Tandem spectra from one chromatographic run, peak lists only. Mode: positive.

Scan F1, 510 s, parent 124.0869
{93.9556, 166}
{124.0875, 999}

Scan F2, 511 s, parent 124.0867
{123.0808, 289}
{123.1028, 105}
{124.0376, 92}
{124.0873, 999}

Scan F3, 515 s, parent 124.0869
{123.0919, 508}
{124.0365, 434}
{124.0868, 999}
{124.1063, 221}

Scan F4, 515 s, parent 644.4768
{101.0728, 372}
{101.0987, 532}
{115.1131, 999}
{118.0955, 360}
{169.0187, 355}
{173.1525, 674}
{179.1154, 367}
{211.0906, 331}
{215.1652, 384}
{233.1781, 390}
{240.9398, 372}
{243.1841, 473}
{270.2071, 331}
{323.2497, 378}
{330.2316, 408}
{331.2185, 367}
{336.8063, 372}
{347.2214, 378}
{359.7606, 349}
{399.3799, 355}
{422.3460, 331}
{439.3500, 337}
{496.3356, 343}
{504.8710, 426}
{531.7341, 325}
{637.1603, 337}
{637.8078, 390}
{638.8086, 384}

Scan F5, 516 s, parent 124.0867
{123.1008, 130}
{123.9672, 169}
{124.0364, 144}
{124.0885, 999}

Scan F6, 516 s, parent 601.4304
{82.9435, 263}
{99.0800, 569}
{101.1086, 378}
{117.0930, 291}
{123.0807, 382}
{157.1227, 722}
{175.1293, 411}
{177.1227, 301}
{206.1406, 349}
{215.1625, 655}
{217.1730, 363}
{233.2020, 401}
{234.1805, 311}
{235.1615, 325}
{262.2507, 363}
{272.1976, 287}
{291.2271, 320}
{298.2825, 291}
{346.7804, 335}
{373.1169, 306}
{420.7008, 272}
{443.8320, 315}
{445.2823, 320}
{570.4527, 368}
{598.4405, 459}
{599.1264, 268}
{599.4271, 999}
{601.4260, 569}

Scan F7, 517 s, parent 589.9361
{100.0818, 521}
{103.0771, 521}
{117.0905, 408}
{124.0841, 408}
{157.1202, 999}
{163.1545, 556}
{177.1122, 591}
{207.9138, 426}
{218.1966, 487}
{226.9632, 460}
{236.2415, 434}
{239.2270, 417}
{241.2050, 452}
{250.1631, 756}
{274.2085, 469}
{282.2528, 426}
{283.2824, 452}
{291.2134, 487}
{333.1581, 452}
{341.1101, 487}
{369.3441, 443}
{372.2917, 460}
{385.2640, 400}
{407.2975, 460}
{429.8180, 417}
{541.4037, 400}
{557.1089, 504}
{580.7450, 573}

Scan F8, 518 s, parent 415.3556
{132.9874, 300}
{179.0513, 81}
{184.0898, 110}
{185.0324, 98}
{185.0648, 271}
{185.2082, 64}
{208.9124, 318}
{221.1162, 266}
{264.3084, 35}
{350.8457, 156}
{371.7854, 185}
{373.0245, 156}
{379.3388, 549}
{382.6539, 289}
{382.9728, 260}
{384.1408, 179}
{396.4231, 191}
{397.3438, 341}
{397.4350, 306}
{413.2723, 618}
{415.3565, 999}

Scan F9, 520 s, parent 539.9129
{101.1054, 173}
{108.0832, 210}
{115.1114, 569}
{117.0897, 445}
{118.0972, 189}
{168.0482, 179}
{169.1969, 207}
{173.1541, 999}
{174.1535, 170}
{190.9003, 189}
{214.1514, 421}
{219.2117, 195}
{224.2407, 272}
{231.1941, 309}
{233.1736, 312}
{233.2171, 173}
{241.2009, 368}
{249.2106, 176}
{250.2479, 213}
{262.2120, 170}
{266.2415, 179}
{281.2884, 179}
{292.2184, 192}
{393.3001, 260}
{429.2897, 195}
{489.7008, 170}
{504.3614, 173}
{520.4586, 247}

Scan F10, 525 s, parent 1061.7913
{115.1108, 847}
{115.1325, 188}
{116.1158, 253}
{117.0901, 455}
{117.1035, 207}
{120.9157, 190}
{173.1524, 999}
{175.1305, 371}
{191.1666, 185}
{193.1453, 116}
{217.1787, 126}
{231.1942, 470}
{232.1979, 145}
{233.1705, 204}
{233.2018, 124}
{249.2457, 120}
{289.2346, 276}
{290.2383, 162}
{307.2427, 162}
{347.2768, 179}
{348.2848, 124}
{349.2464, 122}
{641.3713, 124}
{690.4777, 133}
{713.2764, 129}
{909.6502, 118}
{995.6024, 118}
{1061.7902, 322}

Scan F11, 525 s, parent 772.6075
{99.0443, 443}
{115.1122, 471}
{133.0860, 520}
{162.1175, 401}
{173.1534, 746}
{175.1402, 894}
{191.1777, 464}
{228.1987, 408}
{231.2008, 471}
{233.1732, 612}
{241.1974, 591}
{243.1818, 457}
{247.8760, 429}
{251.1814, 436}
{255.2349, 422}
{285.7099, 422}
{289.2355, 514}
{293.2353, 408}
{301.7143, 563}
{328.2544, 492}
{341.3339, 492}
{427.2786, 450}
{464.2521, 415}
{638.5400, 450}
{751.2850, 500}
{769.8648, 457}
{770.1903, 788}
{772.6030, 999}

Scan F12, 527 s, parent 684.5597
{95.0844, 153}
{99.1176, 187}
{113.0898, 199}
{115.1091, 161}
{117.0926, 179}
{127.1543, 225}
{133.0886, 369}
{141.1606, 144}
{158.1255, 187}
{169.0341, 170}
{174.1352, 204}
{177.1042, 351}
{190.9663, 176}
{233.1747, 155}
{245.2261, 202}
{270.7139, 167}
{303.2392, 164}
{313.9036, 147}
{355.2948, 150}
{357.7684, 155}
{382.7436, 164}
{402.9871, 161}
{408.3564, 147}
{427.3488, 150}
{554.4001, 248}
{555.4257, 150}
{667.5308, 360}
{684.5539, 999}

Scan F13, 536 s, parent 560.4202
{99.0809, 221}
{101.0996, 269}
{107.9681, 198}
{115.0773, 188}
{115.1107, 749}
{117.0899, 999}
{118.0942, 354}
{145.1207, 227}
{159.1347, 172}
{173.1549, 704}
{174.1406, 211}
{175.1342, 652}
{185.8827, 175}
{187.9810, 188}
{203.1743, 328}
{204.1539, 172}
{223.0956, 204}
{233.1720, 435}
{250.2576, 175}
{290.2036, 195}
{291.2198, 182}
{310.2339, 201}
{311.8924, 227}
{368.2677, 178}
{372.2345, 175}
{540.4840, 195}
{558.4097, 182}
{558.5131, 211}

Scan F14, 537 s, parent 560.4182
{101.0954, 193}
{101.1077, 229}
{115.0755, 444}
{115.1111, 571}
{117.0913, 999}
{118.0999, 300}
{156.1417, 183}
{158.8911, 199}
{162.1502, 176}
{166.1301, 193}
{170.0900, 209}
{173.1081, 219}
{173.1538, 708}
{175.1323, 774}
{176.1300, 202}
{184.8907, 199}
{191.1253, 186}
{192.9076, 209}
{198.8475, 180}
{204.1512, 232}
{226.9509, 180}
{232.1888, 189}
{233.1724, 513}
{275.1273, 222}
{291.2104, 408}
{291.2374, 202}
{344.8021, 189}
{522.2815, 199}

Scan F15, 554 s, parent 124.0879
{123.0895, 243}
{123.9638, 169}
{124.0397, 57}
{124.0597, 119}
{124.0877, 999}

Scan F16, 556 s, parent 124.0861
{123.0923, 130}
{123.9600, 118}
{124.0375, 88}
{124.0874, 999}
{124.1261, 134}

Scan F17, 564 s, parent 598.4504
{81.0480, 323}
{87.0430, 372}
{101.0587, 372}
{109.1004, 447}
{115.1126, 999}
{116.1159, 323}
{117.0912, 763}
{164.9240, 453}
{173.1567, 670}
{174.1615, 348}
{192.1631, 391}
{226.9473, 329}
{233.1722, 341}
{243.1819, 403}
{269.7276, 410}
{271.1523, 366}
{284.8404, 379}
{343.3903, 354}
{347.2761, 348}
{356.7914, 397}
{367.2839, 515}
{367.7908, 372}
{411.3587, 348}
{414.7728, 341}
{415.8302, 348}
{534.1292, 385}
{562.3671, 329}
{596.3706, 403}

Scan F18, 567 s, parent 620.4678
{81.0320, 314}
{115.1112, 633}
{117.0905, 819}
{173.1537, 999}
{174.1617, 371}
{175.1292, 679}
{186.1241, 443}
{190.0254, 422}
{216.9282, 355}
{231.1964, 664}
{233.1788, 376}
{269.7208, 417}
{270.7175, 314}
{284.2104, 340}
{298.7422, 397}
{308.2381, 366}
{309.2266, 309}
{380.2940, 371}
{389.2863, 319}
{405.3136, 335}
{406.3188, 443}
{409.2775, 525}
{444.3396, 314}
{444.8384, 319}
{481.7409, 319}
{510.8917, 340}
{559.6464, 371}
{618.4161, 397}

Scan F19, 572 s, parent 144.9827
{103.9593, 200}
{121.9680, 999}
{122.9729, 212}
{131.9604, 175}
{144.9813, 555}

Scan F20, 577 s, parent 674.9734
{115.1114, 501}
{117.0949, 257}
{127.0760, 233}
{173.1514, 630}
{174.1602, 237}
{215.1477, 385}
{216.9213, 221}
{226.9453, 217}
{231.1968, 241}
{242.8382, 221}
{251.1610, 293}
{284.8105, 269}
{338.2270, 229}
{342.7722, 249}
{344.7624, 241}
{405.3256, 225}
{447.2691, 233}
{462.6950, 413}
{464.8098, 229}
{564.6375, 221}
{619.3818, 257}
{639.5259, 241}
{661.1522, 301}
{670.9680, 549}
{671.1213, 221}
{671.4693, 999}
{671.9694, 926}
{674.9733, 650}

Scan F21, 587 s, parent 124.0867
{107.0586, 89}
{124.0875, 999}

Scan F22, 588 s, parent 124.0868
{107.0567, 155}
{124.0884, 999}

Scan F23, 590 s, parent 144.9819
{103.1337, 167}
{103.9559, 198}
{105.0952, 239}
{121.9667, 999}
{123.9669, 153}
{131.9613, 375}
{144.9812, 757}

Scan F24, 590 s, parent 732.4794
{117.0885, 60}
{173.1521, 142}
{195.1428, 60}
{226.9521, 42}
{233.1658, 41}
{269.2541, 55}
{283.2660, 43}
{400.7718, 49}
{405.4016, 48}
{426.8111, 45}
{430.9183, 40}
{475.3394, 43}
{602.9286, 65}
{625.4377, 41}
{628.5637, 43}
{697.8484, 46}
{697.9587, 40}
{698.4877, 999}
{698.9886, 450}
{699.4891, 275}
{699.7968, 60}
{699.9822, 163}
{700.4725, 65}
{700.5157, 43}
{700.7310, 49}
{721.5629, 45}
{729.5576, 44}
{729.9496, 55}

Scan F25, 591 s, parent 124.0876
{123.0901, 202}
{123.9601, 64}
{124.0398, 47}
{124.0870, 999}

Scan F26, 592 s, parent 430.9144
{80.9479, 150}
{90.9776, 162}
{158.9626, 379}
{184.8896, 190}
{191.8987, 72}
{216.9212, 180}
{226.9517, 999}
{226.9753, 202}
{227.9486, 138}
{229.9530, 99}
{232.0378, 42}
{279.0724, 87}
{294.9414, 169}
{313.0448, 96}
{318.8575, 129}
{343.7626, 126}
{362.9195, 45}
{382.7670, 178}
{415.2427, 129}
{428.3645, 126}

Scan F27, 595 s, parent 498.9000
{90.9758, 139}
{90.9985, 157}
{158.9660, 306}
{158.9917, 147}
{184.8784, 132}
{226.9503, 999}
{232.1952, 127}
{241.9126, 171}
{248.9258, 139}
{278.9063, 169}
{284.8237, 149}
{293.8690, 122}
{294.9332, 109}
{298.1752, 117}
{298.8793, 226}
{320.8663, 112}
{320.9055, 112}
{362.9233, 298}
{430.0819, 129}
{430.9096, 142}
{456.8398, 117}
{473.3084, 154}
{474.3296, 134}
{494.5697, 166}
{495.5694, 137}
{496.5359, 147}
{496.5649, 209}
{497.2702, 142}

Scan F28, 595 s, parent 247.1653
{124.0889, 999}
{125.0874, 320}
{165.1142, 310}
{188.1199, 108}
{193.8921, 27}
{206.1432, 54}
{210.9345, 297}
{222.0012, 220}
{247.1618, 544}

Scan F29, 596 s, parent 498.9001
{90.9769, 434}
{94.9894, 25}
{109.1148, 90}
{142.1661, 201}
{158.9644, 696}
{184.8863, 180}
{191.0924, 78}
{226.9509, 999}
{227.9571, 209}
{240.8992, 246}
{252.8647, 131}
{255.1205, 213}
{274.1786, 49}
{294.9348, 258}
{295.6913, 209}
{296.8615, 61}
{308.8903, 229}
{337.0976, 237}
{362.9270, 467}
{363.9233, 98}
{453.8806, 61}
{457.7343, 151}
{473.3096, 192}
{481.8138, 156}
{495.5627, 279}
{496.5663, 164}
{496.6048, 49}

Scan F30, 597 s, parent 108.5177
{79.0206, 117}
{88.0204, 99}
{89.8603, 92}
{97.0102, 200}
{98.0133, 999}
{98.0851, 40}
{99.8571, 35}
{100.0143, 125}
{101.0086, 99}
{102.9539, 99}
{105.0114, 64}
{106.0156, 309}
{107.0176, 145}

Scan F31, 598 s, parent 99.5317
{78.9181, 114}
{78.9958, 94}
{79.0187, 614}
{79.9972, 132}
{87.0030, 209}
{88.0049, 472}
{88.0232, 999}
{91.0277, 105}
{94.1195, 90}
{94.9468, 132}
{95.0184, 111}
{96.0112, 106}
{97.0092, 642}
{97.0291, 896}
{97.9906, 103}
{98.0097, 200}

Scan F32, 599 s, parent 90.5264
{79.0011, 131}
{79.0185, 625}
{87.0021, 168}
{88.0034, 141}
{88.0245, 999}
{89.0031, 109}

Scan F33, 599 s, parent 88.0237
{74.9395, 278}
{79.0170, 555}
{88.0254, 999}

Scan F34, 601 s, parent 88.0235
{76.9316, 666}
{76.9997, 678}
{86.0103, 816}
{88.0268, 999}

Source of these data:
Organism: Homo sapiens
Acquired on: maXis
Sample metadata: time: week 5.5; clinical group: healthy; material: skin swab, Foot; treatment: common beauty products applied; method: C18 positive ESI, maXis Q-TOF
Title: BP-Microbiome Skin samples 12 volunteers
